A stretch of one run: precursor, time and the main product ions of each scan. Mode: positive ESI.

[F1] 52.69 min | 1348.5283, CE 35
1314.9381 100
1239.8921 56
1293.6350 51
1298.4160 50
1171.4121 36
1166.6472 29
1330.6478 26
1313.8462 21
1022.9026 18
1195.0626 18

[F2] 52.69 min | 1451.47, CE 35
1355.9525 100
880.7908 81
726.2909 46
1320.6967 41
920.3035 37
1338.5859 34
1202.4897 30
1208.8127 17
955.2507 16
1264.7192 13

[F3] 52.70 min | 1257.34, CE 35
1194.5559 100
1235.6279 89
1223.4722 83
1159.4978 51
1163.4883 50
782.6113 49
1075.5898 37
1225.5094 36
356.2620 34
1239.0692 16

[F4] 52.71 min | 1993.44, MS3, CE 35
1961.7817 100
1965.3940 26
1951.2021 22
1978.2808 18
1970.6887 15
1816.8433 15
1853.9617 13
1948.9500 10
1974.5225 9
1954.1792 9

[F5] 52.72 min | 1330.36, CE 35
1308.8384 100
975.8831 53
1239.6661 51
1137.7443 43
1296.8027 19
1285.6417 18
888.2523 11

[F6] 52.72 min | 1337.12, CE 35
1299.3613 100
1304.6412 95
1135.8145 92
1292.5029 84
1321.0974 83
1314.8882 74
1318.8120 70
1188.2585 67
1317.8595 67
1313.0961 60

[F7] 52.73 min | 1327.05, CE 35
1297.4336 100
1080.4594 50
1191.9963 46
1163.2424 36
1300.0403 36
1242.4810 29
1220.6085 23
1244.8967 21
1248.9397 20
1307.6663 15

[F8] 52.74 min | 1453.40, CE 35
1373.7832 100
1427.6842 77
1364.6466 53
1039.9927 25
1023.8802 13
1418.0236 12

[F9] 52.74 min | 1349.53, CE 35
1312.4141 100
1244.1523 97
1250.3594 78
1315.9701 63
890.8809 54
1280.6696 49
564.1214 43
1237.3328 38
1303.2869 35
1295.3450 34

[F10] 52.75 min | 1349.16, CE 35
1153.9751 100
916.9806 87
1115.9165 67
1139.7601 52
1135.5315 35
1061.7139 34
1231.3998 34
1331.8226 34
961.1598 33
1320.2601 33

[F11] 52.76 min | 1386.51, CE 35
1370.6003 100
1138.1528 41
1064.5995 15
1141.4185 9
1241.7063 5
1335.7083 5

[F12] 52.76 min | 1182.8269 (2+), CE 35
1976.7473 100
1969.8492 31
1990.1697 17
1955.7560 10
1985.0201 9
1995.1630 7
1941.8383 7
1962.2560 7
1975.3585 6
1951.1598 5

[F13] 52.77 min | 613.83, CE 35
523.8361 100
596.4468 82
357.2347 51
225.9360 47
553.2596 44
567.1857 29
417.3137 23
279.2438 22
597.1683 16

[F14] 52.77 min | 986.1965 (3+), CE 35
1969.1141 100
1986.5398 87
1992.5865 67
1996.0763 49
1980.0081 38
1988.8644 27
1965.2242 25
1915.2882 22
1981.2048 21
1956.7916 19

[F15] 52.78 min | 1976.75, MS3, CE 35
1904.8540 100
1909.6565 36
1907.4275 32
1892.4275 20
1932.6106 11
1736.0547 10
1931.2581 10
1970.2456 8
1964.9324 7
1955.1887 5

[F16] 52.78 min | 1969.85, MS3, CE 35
1785.6074 100
1964.4456 71
1916.5229 59
1791.5635 51
1951.8379 38
1898.0452 33
1904.7146 19
1869.3071 17
1965.6311 17
1957.7388 15

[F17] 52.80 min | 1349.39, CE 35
1316.0759 100
821.2554 51
1093.3047 46
1296.1267 40
725.3198 33
1235.4637 32
986.4717 31
1187.7705 29
711.3809 29
1198.8306 29

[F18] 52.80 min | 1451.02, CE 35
851.2429 100
427.3179 48

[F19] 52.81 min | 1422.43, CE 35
1190.0548 100
1285.7567 84
1291.2024 68
1090.1677 61
1290.0552 47
1190.9943 32
1078.0846 29
1090.9849 23
1382.5939 21
735.2854 19

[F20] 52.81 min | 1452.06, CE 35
1433.7920 100
1197.4893 40
1420.8629 40
1382.6879 19
567.3901 13
1321.8265 10
962.6006 9
1099.0433 8
837.2935 4

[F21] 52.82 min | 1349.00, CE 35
1238.8555 100
1269.4031 76
944.8962 71
1197.1091 68
1252.8821 55
1322.2180 49
858.9214 49
1033.8092 42
1034.8680 35
909.3242 32

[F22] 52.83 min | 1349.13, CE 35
1294.8981 100
1283.0725 83
1293.7739 81
1331.8613 66
1202.1796 59
866.6743 57
952.6017 48
826.3380 45
1216.5863 25
1231.2703 25

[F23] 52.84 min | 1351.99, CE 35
1244.7086 100
1282.3313 95
1230.8806 78
1235.8301 58
834.5123 56
923.5519 56
1318.5057 54
1234.7827 53
1314.2584 47
1244.0977 46

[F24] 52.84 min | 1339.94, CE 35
1315.0642 100
1150.3220 45
1220.0000 27
1109.3953 26
396.1359 16
992.6293 16
1307.3561 15

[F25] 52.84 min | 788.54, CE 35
642.0234 100
766.4163 96
732.4182 88
742.5667 75
263.7408 74
561.6346 56
771.2706 56
760.2495 55
765.6229 47
715.8714 22

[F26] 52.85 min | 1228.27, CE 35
1107.0007 100
965.5409 61
617.7067 27
624.5735 22
976.8112 14
885.4385 10
1213.3933 9
1204.3856 8
969.7954 5

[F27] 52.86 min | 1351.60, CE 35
1238.0723 100
1295.6305 32
1334.1306 21
778.1930 20
1171.4403 19
1244.2887 18
1170.7234 16
1258.6409 15
1185.0640 15
1127.7743 15

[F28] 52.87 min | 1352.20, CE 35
1245.2189 100
1187.0917 95
1244.2681 94
1282.8315 81
1333.7954 54
1274.5725 52
1314.4980 49
1279.5664 38
1287.6575 37
1300.5620 35

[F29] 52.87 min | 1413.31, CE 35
1394.9052 100
1205.8364 93
1358.7145 91
1321.1063 42
886.3792 9

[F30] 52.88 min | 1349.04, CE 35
1279.7008 100
1277.2722 81
1324.8835 45
1315.7028 40
1244.8146 33
1186.8093 31
762.2225 25
1330.9302 22
1216.6180 20
835.3203 20

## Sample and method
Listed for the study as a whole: food metagenome, blank sample
Instrument: LTQ-FT (Thermo Fisher Scientific)
Run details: organism: food metagenome; food: Bread
Project: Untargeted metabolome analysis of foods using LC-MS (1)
